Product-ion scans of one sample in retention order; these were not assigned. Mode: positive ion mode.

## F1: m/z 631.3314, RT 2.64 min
86.0583:14 169.1307:17 171.0745:8 211.1438:10 215.1349:7 254.1517:9 257.1761:6 266.1125:21 284.1227:6 297.1080:6 329.1901:10 330.1959:8 337.1877:82 364.1885:20 364.6910:13 365.1801:46 366.1844:6 385.1642:7 394.2121:17 405.2553:7 422.2041:100 423.2083:37 444.2240:18 488.0312:6 496.1181:9 507.2909:10 613.2854:7 629.3301:7

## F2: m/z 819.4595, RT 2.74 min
115.0579:7 116.0703:9 181.0999:7 193.0947:9 197.1204:8 200.1081:9 213.1251:100 214.1211:8 217.1356:14 237.1214:7 310.1380:17 337.1896:7 359.1391:7 381.2155:16 409.2066:53 480.2790:18 481.2774:8 503.0957:7 508.2782:51 509.2852:17 520.3218:7 540.8461:7 578.5325:7 607.3417:13 611.7444:9 624.4789:8 709.7358:8 759.0618:7

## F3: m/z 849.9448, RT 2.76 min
86.0970:16 173.0935:26 199.0901:9 281.1194:9 365.1791:11 422.2021:100 432.9565:9 476.7837:9 477.2225:9 507.2918:28 525.2740:9 535.2884:39 536.2891:22 553.3054:12 554.2737:10 582.8091:30 583.3047:31 583.6415:9 619.1662:8 639.8623:9 653.8354:9 667.8637:12 668.3423:12 687.8427:9 711.4039:10 790.3021:9 808.7617:8 848.1350:10

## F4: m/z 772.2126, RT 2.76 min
86.0929:9 116.0693:9 130.0654:9 136.0565:10 145.0609:8 157.0381:7 193.0331:9 213.1204:12 226.1168:12 229.1596:7 243.1146:15 245.0838:8 258.1184:7 280.0789:7 293.1294:8 326.1617:7 345.1846:100 346.1862:17 347.1796:10 348.0710:10 377.1149:7 399.1384:11 403.2054:7 443.1518:8 528.2547:7 530.0598:7 637.7599:8 696.2214:7

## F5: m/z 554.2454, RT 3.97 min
142.9452:2 145.0256:2 221.0450:2 230.9651:2 232.0222:2 243.1692:2 251.0281:2 279.1067:2 351.0037:2 352.9147:2 353.9395:2 377.2219:2 396.7073:2 398.0628:2 441.5267:2 467.0649:2 471.4061:2 483.5266:2 498.5369:2 501.1948:2 502.2802:2 503.7484:2 518.2216:4 520.2606:2 536.2408:11 537.2338:3 539.2068:2 554.2441:100

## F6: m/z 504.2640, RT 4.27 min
79.0524:5 206.0876:4 216.9656:5 236.0868:4 256.8892:7 305.0191:4 315.1682:6 324.9203:5 326.1929:4 352.8102:5 353.0436:5 377.4222:6 385.7370:5 393.7153:4 409.8949:6 412.3028:6 414.4869:4 435.0781:6 440.4695:5 442.2664:4 450.2282:6 460.2780:5 469.2669:5 486.1899:4 486.2512:18 487.2576:6 502.2341:4 504.2623:100

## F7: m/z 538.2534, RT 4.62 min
196.9982:14 213.1684:10 226.0455:9 244.9729:9 246.0906:9 264.0852:10 273.1850:15 297.8658:9 307.9673:14 310.7659:12 321.8888:12 327.1462:9 342.7814:9 358.9634:11 367.7085:12 372.9210:9 380.0913:12 380.8405:9 389.0928:16 397.2321:9 412.9967:10 421.1418:9 430.2108:9 442.4326:9 464.9837:10 477.3153:10 502.2365:12 538.2550:100

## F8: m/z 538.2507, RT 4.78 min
96.0891:3 115.0087:3 153.0466:3 184.0719:4 206.1286:3 261.0785:3 263.1767:4 302.9672:4 334.9272:3 343.0541:3 347.9218:3 355.2682:3 359.9821:3 365.0420:4 366.8575:3 374.8743:3 399.1126:3 420.3400:3 421.2392:3 422.4745:4 433.7831:5 456.8660:3 456.9617:3 484.2546:3 502.2224:14 520.2445:32 521.2442:7 538.2515:100

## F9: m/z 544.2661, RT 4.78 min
133.9680:5 193.9259:5 213.1529:4 224.0980:4 287.8800:6 300.1290:6 306.9632:5 313.0259:4 345.3444:5 351.1657:5 356.9151:6 365.9115:4 394.9078:6 411.0536:9 420.8100:5 431.8882:6 444.0310:4 465.8210:4 468.0949:5 475.8799:5 488.6872:5 491.3993:5 506.1089:8 508.2507:7 523.2161:5 524.0876:5 542.2291:5 544.2704:100

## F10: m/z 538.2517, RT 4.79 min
86.0983:4 135.0175:3 184.0788:3 201.1600:3 203.0512:3 225.1483:3 285.0969:3 298.9875:3 354.0613:3 354.0884:4 359.1453:3 361.8945:3 361.9973:3 373.1091:4 413.0316:4 419.9731:3 420.2378:3 448.2333:5 452.9973:3 463.4554:5 502.2324:10 503.2352:9 517.1671:3 520.2433:26 521.2380:22 521.7742:3 522.2180:4 538.2507:100

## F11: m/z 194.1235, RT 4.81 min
79.0555:5 82.9345:7 100.0673:7 107.0491:96 108.0519:5 108.0751:8 109.0087:5 113.9410:4 122.0523:7 129.9477:6 131.9486:5 133.0630:6 133.8960:8 133.9601:10 135.0438:100 136.0467:17 136.9328:16 143.0026:9 149.9095:4 164.1191:8 170.9163:9 178.0347:6

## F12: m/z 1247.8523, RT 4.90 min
355.2650:5 373.2754:9 374.2784:4 426.3232:7 427.3255:3 431.2774:100 432.2807:26 433.2844:4 449.2869:7 632.4134:3 632.9136:3 817.5826:4 818.5861:4 839.5654:52 840.5689:26 841.5718:8 855.5294:5 856.5317:3

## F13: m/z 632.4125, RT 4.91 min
245.1527:3 337.2545:3 355.2639:100 356.2668:30 357.2698:3 373.2747:23 374.2747:4 410.7622:2 419.2641:2 419.7650:2 428.2646:3 431.2748:10 432.2867:2 447.2455:13 448.2455:6 465.2531:29 466.2555:12 483.2651:6

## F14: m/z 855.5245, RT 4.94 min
173.1286:6 355.2631:10 366.1443:4 373.2809:7 410.7235:4 417.2368:5 431.2831:18 446.1779:4 447.2419:35 448.2357:11 453.2446:5 461.2275:5 465.2522:43 466.2559:18 469.2596:4 483.2632:17 484.2592:9 606.1602:5 607.3746:4 635.1675:4 651.8770:4 661.3264:4 673.2037:4 681.1656:5 719.3677:5 722.8194:4 769.4842:5 855.5319:100

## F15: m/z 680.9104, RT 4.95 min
245.1513:5 247.1700:6 277.1481:8 355.2641:100 356.2701:25 373.2751:36 374.2776:21 381.4586:4 410.2571:7 419.2651:6 419.7675:8 425.1246:4 428.2720:9 439.7661:4 447.2382:10 465.2538:21 466.2522:9 477.2558:5 496.2309:4 536.2169:4 545.2299:6 561.2377:4 623.3980:7 632.4085:12 632.9158:10 635.3878:4 651.3839:10 651.8840:7

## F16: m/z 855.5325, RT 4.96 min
201.1612:6 250.1517:5 325.1776:6 339.2779:5 355.2618:8 396.1642:4 414.2983:34 429.2307:5 431.2804:10 432.3137:9 435.2494:4 442.8020:4 447.2522:28 448.2386:8 450.2830:5 453.2591:13 465.2518:43 466.2662:7 483.2581:7 501.2373:4 569.1835:4 614.2682:5 681.1622:5 686.3350:4 734.2442:5 799.3609:4 832.5197:4 855.5304:100

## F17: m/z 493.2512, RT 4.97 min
80.9491:10 173.0943:9 181.1248:7 215.1735:8 252.1550:7 278.0647:9 293.0954:9 325.1760:10 355.2643:10 356.1473:10 377.8560:10 393.2191:7 411.2146:8 427.1870:7 429.2281:23 430.2288:9 431.2800:23 447.2346:40 448.2416:38 454.2766:7 455.2525:10 456.7501:11 465.2489:100 466.2520:12 467.2589:7 484.2675:7 486.2610:10 491.2348:11

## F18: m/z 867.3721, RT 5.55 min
83.0835:2 96.0844:4 113.0404:2 327.9967:2 329.1710:2 341.0637:2 397.8327:2 438.2286:3 453.1678:100 454.1698:25 455.1612:12 510.8519:2 672.0228:2 676.1793:2 767.9816:3

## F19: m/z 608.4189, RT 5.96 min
163.1499:2 215.1806:3 247.1707:3 339.2693:5 357.2793:100 358.2820:24 359.2840:4 403.2655:3 412.2750:5 412.7763:3 421.2802:2 431.2505:12 432.2528:4 449.2570:20 450.2609:4 467.2678:10 468.2701:2

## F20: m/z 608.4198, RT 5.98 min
189.1624:2 195.1400:4 215.1784:4 221.1518:5 249.1873:2 275.2014:5 276.1984:2 321.2589:2 339.2686:5 357.2776:100 358.2829:35 359.2867:3 375.2823:2 394.7608:2 403.2710:4 412.7682:2 413.2380:3 431.2475:16 432.2452:5 433.2470:3 449.2578:31 450.2547:7 467.2697:15 468.2732:3 608.4127:3

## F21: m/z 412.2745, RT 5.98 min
95.0802:5 109.1009:4 121.1019:4 136.1237:4 161.1355:3 167.1040:4 175.1491:6 189.1600:4 201.1629:8 203.1788:4 207.1436:5 209.1507:6 215.1794:7 217.1948:4 221.1572:6 243.2092:4 247.1701:15 261.1866:4 264.2128:4 275.1998:7 301.2184:4 318.6863:3 339.2660:9 341.2690:4 357.2779:100 358.2816:14 395.2194:5 409.1811:5

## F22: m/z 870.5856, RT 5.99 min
109.1052:6 198.0535:8 297.0646:5 337.2761:82 338.2767:25 339.2785:12 358.2821:6 429.2053:9 437.2744:5 438.2690:7 440.1833:5 445.2061:5 447.1867:5 449.2615:6 460.2823:37 461.2875:7 474.2432:12 475.2409:33 476.2382:12 477.2285:5 478.2922:100 479.2945:29 480.2919:6 501.2311:6 543.8015:6 627.3824:6 648.3552:9 839.5275:5

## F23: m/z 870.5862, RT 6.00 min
98.9829:5 102.0516:5 216.0635:6 263.2380:7 306.2813:9 337.2743:100 338.2767:18 339.2721:5 357.2787:14 407.9915:6 411.1937:7 437.2613:6 438.2688:5 460.2792:25 465.1831:6 465.2183:6 473.2398:6 474.2445:16 475.2389:38 476.7348:5 477.2428:6 478.2899:62 479.2901:17 480.2415:5 598.5479:5 618.3963:6 635.3785:6 839.5199:8

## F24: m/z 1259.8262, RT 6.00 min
473.2418:100 474.2427:35 475.2355:44 476.2380:7 829.5638:4 830.5490:2 865.5359:8 866.5377:7 867.5292:4 868.5432:2

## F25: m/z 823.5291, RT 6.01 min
121.0974:4 329.0883:4 357.2799:7 393.2705:5 431.2531:23 432.2715:8 435.2593:3 449.2707:10 452.2159:3 467.2581:5 478.3204:4 483.2304:3 491.2930:4 520.2917:4 565.1753:4 601.3829:4 618.3944:6 627.3993:17 627.8887:14 628.4011:4 628.8906:4 629.8810:4 635.1287:4 648.4084:4 693.6382:4 722.2920:4 763.3574:4 823.5362:100

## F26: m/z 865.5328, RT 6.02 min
80.9474:14 184.0805:9 280.1448:8 289.1520:12 357.2744:19 436.2487:9 437.2664:38 438.2631:15 449.2574:12 454.1689:9 465.2074:12 467.2703:14 473.2416:100 474.2456:40 475.1882:10 475.2344:31 475.7991:75 476.0052:9 476.2443:10 476.2941:46 478.2903:19 528.8058:8 629.6506:9 635.7961:10 656.8694:8 752.3135:8 824.5490:13 825.5382:18

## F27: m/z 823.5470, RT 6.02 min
107.0862:10 234.8693:11 238.1546:9 274.9890:10 358.2832:9 415.2730:16 429.2097:15 431.2533:45 432.2462:20 435.1776:10 437.1817:12 449.2668:35 450.2579:27 451.2588:17 467.2727:43 468.2739:11 485.2865:14 485.7729:10 515.7086:11 552.0238:10 578.1749:13 579.0779:9 589.6663:11 601.3683:10 617.6978:10 627.9043:11 665.3381:12 823.5356:100

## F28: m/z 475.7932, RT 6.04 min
125.0022:18 178.9108:21 184.0738:93 197.1403:21 241.1015:24 261.1425:22 271.1415:26 271.1664:32 280.1483:100 289.1517:43 300.1786:20 319.1961:21 337.2061:40 337.2755:58 346.1263:19 395.2159:19 415.2846:79 416.2840:23 431.2527:45 432.2535:30 433.2371:26 437.2615:76 438.2675:43 449.2611:61 450.2568:71 459.1857:20 467.2752:32 473.2153:43

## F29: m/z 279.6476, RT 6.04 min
81.0718:16 86.0937:26 95.0865:15 104.1064:21 112.9900:48 123.0382:10 131.0020:13 136.9319:27 162.9485:18 167.0441:16 179.1444:9 180.9557:13 184.0742:100 185.0721:13 192.9608:28 202.9637:11 210.9689:25 224.1060:23 225.1299:31 226.9573:10 228.9775:15 235.0852:9 240.1008:60 250.1068:19 252.1375:12 254.9965:13 257.0993:13 273.0057:16

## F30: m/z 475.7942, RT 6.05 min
104.1064:20 112.9908:14 149.0937:15 151.0843:14 158.0407:22 179.0530:14 184.0723:24 214.9306:14 240.1014:64 280.1470:34 289.1531:14 291.1536:19 319.1820:14 332.3117:16 337.1520:30 337.2131:22 337.2755:27 355.2033:14 413.2291:16 415.2814:100 423.7260:15 431.2442:75 432.2547:30 437.2596:59 438.2709:28 449.2580:65 467.2678:22 467.2985:15

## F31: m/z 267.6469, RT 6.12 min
86.9579:36 87.0991:29 95.0863:38 102.1069:40 109.0851:30 113.9858:39 125.0005:53 129.0921:39 150.0946:41 165.0922:36 167.0212:34 174.1119:42 184.0705:27 186.2254:100 196.9253:40 201.0431:27 209.1537:27 212.8729:28 213.1356:34 230.9396:40 235.8835:27 241.0810:31 248.0796:37 248.1301:33 251.0621:34 254.2000:34 256.1245:28 261.1422:27

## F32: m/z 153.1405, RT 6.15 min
96.0767:8 98.0603:7 103.9551:8 111.0938:7 125.0641:8 125.1085:18 128.9589:10 153.1400:100

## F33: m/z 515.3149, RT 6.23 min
86.0944:4 104.1064:48 146.9820:13 275.2610:2 313.2738:11 459.2491:100 460.2532:13 478.3258:3 515.3204:3

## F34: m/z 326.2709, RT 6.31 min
95.0867:59 130.9483:84 131.0811:64 143.0841:56 145.1011:64 163.1066:92 164.9985:72 173.1285:61 184.0046:86 185.1305:67 186.2253:59 187.2165:52 193.9181:61 195.1725:52 203.0810:56 205.9144:53 216.9975:59 218.8404:36 218.9921:34 221.0378:92 225.9180:72 237.8639:50 239.1822:70 240.1851:100 251.9037:73 282.2279:58 310.2695:70

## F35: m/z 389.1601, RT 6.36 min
80.9445:12 91.0524:9 97.1033:8 107.0504:12 110.0623:11 127.9916:8 164.1547:9 178.0921:9 201.0542:9 211.0248:63 229.0322:92 231.0383:12 243.8461:8 247.0483:100 248.0507:20 249.0485:11 270.0565:11 271.0107:8 287.0556:60 288.0662:10 289.1765:9 305.0657:36 307.0453:7 307.0761:15 323.0760:54 324.0770:27 355.2576:10 373.2121:8

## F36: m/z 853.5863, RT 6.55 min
107.9641:5 177.1631:6 187.0841:5 190.9833:5 244.9109:5 251.9941:6 252.8799:6 264.2672:6 301.1456:8 320.8748:5 343.1389:6 360.3173:5 362.9377:6 363.0948:5 377.2369:4 457.1643:5 473.3561:5 483.0455:5 499.1636:5 519.1845:5 560.7545:4 708.1501:7 722.2506:5 793.2495:5 793.4155:5 794.6046:5 849.7060:5 853.5842:100

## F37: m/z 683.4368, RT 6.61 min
81.0685:5 100.0751:5 115.9654:5 121.1016:6 146.9906:5 167.0357:4 197.0755:7 301.2088:4 319.2189:6 327.1839:5 329.9537:5 341.2045:10 345.2318:7 352.9243:6 367.1977:7 367.2490:8 370.0862:5 399.7860:5 406.9373:6 407.1109:5 440.0902:7 479.2108:8 509.2762:5 555.3064:5 597.3478:5 605.2685:5 679.9331:5 683.4355:100

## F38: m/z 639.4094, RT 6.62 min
128.1054:5 171.1203:7 175.1362:5 186.9122:5 226.9539:6 239.1875:5 242.8512:6 266.0162:6 297.2467:8 302.8323:6 306.2841:5 310.3153:8 312.2881:5 319.2196:5 337.1422:7 345.2328:7 357.2112:5 380.8346:12 431.8616:5 437.2845:6 522.1076:6 525.3239:8 554.3003:6 554.9404:5 559.0654:6 578.5159:8 579.5098:7 639.4115:100

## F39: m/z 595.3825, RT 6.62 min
95.0835:5 107.0863:4 111.1138:4 117.9865:4 126.1029:6 133.9301:4 145.9054:4 149.0461:4 156.9984:4 184.0815:6 184.8860:12 185.8967:6 194.0103:5 257.9625:4 294.0011:5 312.2977:4 313.3429:7 322.9166:5 344.9714:4 345.2321:4 382.2045:4 421.1733:4 462.4641:4 485.2472:5 503.3427:10 535.4329:4 577.0052:5 595.3817:100

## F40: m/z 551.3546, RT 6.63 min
95.9903:23 104.1088:10 107.9725:6 135.0494:8 142.9956:6 166.1023:8 177.1116:7 225.8779:8 242.8478:6 268.2631:8 288.9627:6 301.2061:6 314.1677:7 343.3175:7 345.1859:7 349.9563:6 361.1223:10 367.1043:7 385.7272:6 389.2422:7 433.2927:8 439.2424:6 485.1295:8 507.1382:7 548.4898:9 549.2933:6 549.4659:6 551.3508:100

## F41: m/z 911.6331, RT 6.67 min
115.9598:6 140.0671:7 201.9509:8 220.0164:7 284.0029:11 284.8140:8 305.9821:43 317.2094:8 359.2541:9 400.1989:10 411.1335:6 430.1809:9 482.7720:7 507.7898:8 581.7186:7 583.8419:8 613.0803:7 633.3926:9 633.9959:6 637.3405:9 692.5089:7 711.3705:8 747.5956:10 749.0359:6 778.4722:9 794.5974:8 809.6404:8 911.6311:100

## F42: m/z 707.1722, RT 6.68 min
98.9806:6 119.0841:7 139.0755:7 162.9021:6 167.0611:6 184.0746:100 185.0725:8 186.0707:6 196.8869:7 218.9125:5 289.2105:4 294.3196:7 307.2130:5 329.0819:6 335.2169:5 344.2194:4 373.1915:4 409.1974:5 423.2269:5 441.1661:4 443.0373:4 511.0876:9 565.5546:4 567.4213:5 591.5636:5 690.3750:4 703.5278:4 707.1644:39

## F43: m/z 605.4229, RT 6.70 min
104.1059:7 128.9522:6 144.0115:6 190.1646:5 192.0900:6 200.9558:12 244.9975:4 246.9531:7 252.2726:7 261.8628:4 270.9789:6 282.9439:6 286.8396:5 299.2463:5 310.2445:4 313.8557:4 348.3452:5 400.0849:5 400.1933:4 431.0313:5 437.0871:4 440.9575:4 467.3668:5 526.0280:5 537.1846:4 549.0994:5 602.5246:5 605.4189:100

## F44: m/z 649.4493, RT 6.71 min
82.9441:8 90.9775:13 119.9566:6 159.1239:6 174.9738:6 199.1719:6 215.0355:6 227.0432:6 268.9852:5 279.9152:7 301.1716:7 309.1295:6 315.9725:8 355.2148:6 395.2393:8 397.2429:9 405.2561:7 437.1923:8 439.7415:6 454.4041:5 484.2932:7 556.1492:7 581.9055:7 646.7504:7 647.1813:7 647.5358:6 647.9475:6 649.4533:100

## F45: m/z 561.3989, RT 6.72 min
90.9785:3 121.1022:3 126.0897:3 137.0954:5 184.0715:3 231.2495:4 268.1111:4 284.9255:3 308.0686:3 310.3064:2 321.1344:3 323.1127:3 343.1224:4 347.2600:3 363.0088:2 369.0447:2 393.1043:3 397.2480:3 404.1864:3 404.7471:2 427.2859:5 433.2907:3 437.8631:3 491.3121:2 495.2025:4 544.5103:5 559.4061:2 561.3956:100

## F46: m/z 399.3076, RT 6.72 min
84.0799:4 93.0716:5 101.0429:3 116.9732:8 126.8787:4 145.9883:4 149.0293:5 176.0101:4 177.0077:5 182.9579:5 184.8894:5 189.0596:4 201.9541:4 209.0538:3 215.1424:5 245.8831:4 266.9653:3 292.9987:5 295.3423:3 298.2702:13 299.2782:8 300.2757:4 311.2926:5 315.8253:6 327.2372:5 343.2212:8 357.1451:4 399.3098:100

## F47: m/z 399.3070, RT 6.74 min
81.0683:10 83.0586:13 105.0700:8 109.0987:10 115.9645:20 117.9932:9 119.9534:9 133.1013:11 135.9626:9 143.0028:10 160.0071:10 174.0158:8 181.0233:16 181.0536:10 195.1415:10 199.1522:9 209.0861:18 265.1191:11 272.8359:9 291.0964:7 306.7877:11 310.2155:12 311.2997:10 346.3481:10 383.3347:7 390.2048:9 392.2289:14 399.3061:100

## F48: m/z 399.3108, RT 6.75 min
80.9452:13 81.0695:9 82.0734:10 115.9616:8 122.1084:13 149.0948:9 160.1152:11 171.0309:8 177.9792:9 181.1215:10 185.8925:11 209.0772:9 219.9737:10 239.9277:7 241.0831:11 251.1399:8 259.1310:18 261.1252:13 264.2750:9 280.9234:12 306.2087:11 322.7383:9 341.2055:9 343.2126:13 344.2384:12 382.3242:8 390.2077:9 399.3082:100

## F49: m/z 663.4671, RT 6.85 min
80.9477:4 122.9807:6 143.0338:5 151.1071:6 157.0626:5 176.9735:5 184.0736:6 216.9403:5 236.1377:5 246.1886:5 252.8781:7 263.1642:5 264.1174:7 264.2678:10 282.2821:9 290.1959:8 319.2275:5 372.9713:5 374.0314:5 478.4727:11 495.2686:6 526.7078:5 527.3773:6 573.0716:5 605.4064:5 625.1996:5 661.5484:5 663.4662:100

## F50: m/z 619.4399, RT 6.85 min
125.9919:6 184.8916:5 185.9526:5 248.9193:8 269.9637:6 270.9858:5 274.9362:7 310.9977:7 311.9458:8 331.9543:11 333.9516:11 351.9592:24 353.9616:6 373.9550:6 393.9713:18 394.9718:5 395.9721:6 413.9774:25 415.9635:8 455.9894:12 457.9843:11 475.9886:18 477.9908:29 519.9973:5 540.0022:100 541.0132:11 558.0136:44 619.4445:89

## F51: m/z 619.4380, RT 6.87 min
184.8948:5 186.9636:7 204.9768:6 218.9142:7 242.8511:5 268.9338:10 273.9499:5 291.9343:13 316.9384:5 331.9476:10 332.9602:5 333.6835:6 334.9370:7 345.0220:6 393.9666:14 395.9658:7 413.9695:13 415.9728:15 455.9962:20 457.9124:7 475.9923:16 477.9889:30 478.9950:6 540.0078:100 541.0181:6 558.0116:24 602.0201:9 619.4392:44

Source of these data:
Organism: Parabacteroides merdae
MS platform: maXis
This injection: strain: Parabacteroides merdae CL09T00C40; material: bacterial culture; method: polar C18 reverse phase, positive ESI, maXis Q-ToF; extract: methanol; time: 72 h anaerobic incubation; medium: fecal culture medium with bile salts
Title: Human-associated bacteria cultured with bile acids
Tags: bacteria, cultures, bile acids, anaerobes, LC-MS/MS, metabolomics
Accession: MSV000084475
